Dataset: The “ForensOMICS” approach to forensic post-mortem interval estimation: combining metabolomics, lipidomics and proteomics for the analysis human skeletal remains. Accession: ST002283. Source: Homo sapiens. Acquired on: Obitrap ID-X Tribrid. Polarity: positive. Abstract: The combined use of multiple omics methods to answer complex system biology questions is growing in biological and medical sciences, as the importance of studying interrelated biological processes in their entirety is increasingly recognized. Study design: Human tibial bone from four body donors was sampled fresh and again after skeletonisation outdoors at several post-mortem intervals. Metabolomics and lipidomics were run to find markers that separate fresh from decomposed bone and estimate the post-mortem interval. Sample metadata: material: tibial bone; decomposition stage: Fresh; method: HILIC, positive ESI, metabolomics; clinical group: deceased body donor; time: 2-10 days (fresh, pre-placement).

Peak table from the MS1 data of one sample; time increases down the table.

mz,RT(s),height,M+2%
317.2099,114,2.7e5,-
576.3757,114,2.4e5,-
595.3698,114,2.3e5,-
437.3722,114,2.1e5,-
617.8844,114,2.1e5,-
776.5703,114,2.0e5,-
804.6021,114,2.0e5,-
609.4350,114,1.8e5,-
876.5285,114,1.7e5,-
364.3131,114,1.7e5,-
631.4477,114,1.3e5,-
314.2315,114,1.1e5,-
980.5910,114,2.9e5,-
642.3835,114,2.5e5,-
673.4255,114,1.8e5,-
562.3600,114,1.7e5,-
659.4117,114,1.7e5,-
617.3820,114,1.6e5,-
483.4070,114,1.6e5,-
407.3358,114,1.0e5,-
329.2309,115,1.3e5,-
834.6121,116,3.7e5,-
526.8859,116,3.5e5,-
477.3572,116,3.2e5,-
548.3445,116,2.6e5,-
820.5969,116,1.8e5,-
142.8587,116,1.3e5,-
520.3301,116,1.2e5,-
172.1148,116,9.6e4,-
207.1583,116,3.2e5,-
499.3700,116,3.0e5,-
779.0454,116,3.0e5,-
701.4274,116,1.5e5,-
541.4487,116,1.4e5,-
499.8136,116,1.3e5,-
148.4876,116,7.2e4,-
548.8986,117,3.6e5,-
448.3368,117,1.5e5,-
540.0509,117,1.4e5,-
148.3620,117,1.1e5,-
539.7164,117,2.9e5,-
153.8656,117,1.2e5,-
202.0770,117,9.1e4,-
592.3699,118,3.4e5,-
630.4578,118,1.8e5,-
260.1635,118,1.8e5,-
521.3825,118,3.8e5,-
695.5070,118,3.6e5,-
880.6124,118,2.9e5,-
923.6361,118,2.8e5,-
924.6403,118,2.6e5,-
651.4804,118,2.6e5,-
745.4537,118,2.1e5,-
159.3689,118,1.9e5,-
159.3653,118,1.8e5,-
159.4908,118,1.4e5,-
374.2895,118,1.1e5,-
636.4438,119,3.8e5,-
565.9108,119,3.6e5,-
570.9111,119,3.4e5,-
592.9251,119,3.4e5,-
636.3963,119,3.0e5,-
251.1842,119,2.9e5,-
612.7584,119,2.1e5,-
164.8686,119,1.8e5,-
164.8724,119,1.8e5,-
164.9975,119,1.2e5,-
151.0958,119,1.1e5,-
598.4186,119,2.4e5,-
280.2339,119,1.6e5,-
227.1632,119,1.4e5,-
170.3756,120,1.1e5,-
170.3719,120,1.1e5,-
272.1844,120,7.4e4,-
876.5283,121,3.8e5,-
609.8794,121,2.7e5,-
702.5008,121,1.3e5,-
636.9521,121,3.8e5,-
337.2359,121,3.6e5,-
653.4038,121,3.3e5,-
666.1295,121,3.1e5,-
739.5284,122,2.9e5,-
176.0045,122,1.1e5,-
496.3826,122,1.7e5,-
491.8094,123,2.7e5,-
256.1896,123,2.0e5,-
186.8861,123,1.3e5,-
181.3823,123,1.1e5,-
651.1184,124,1.9e5,-
746.5288,124,1.5e5,-
398.2895,124,1.5e5,-
144.9815,124,3.7e5,-
514.0334,124,2.8e5,-
400.3046,124,2.7e5,-
540.4083,124,2.0e5,-
266.1720,125,3.4e5,-
784.0585,125,2.9e5,-
768.5425,125,1.7e5,-
242.1741,125,1.4e5,-
518.6972,126,3.4e5,-
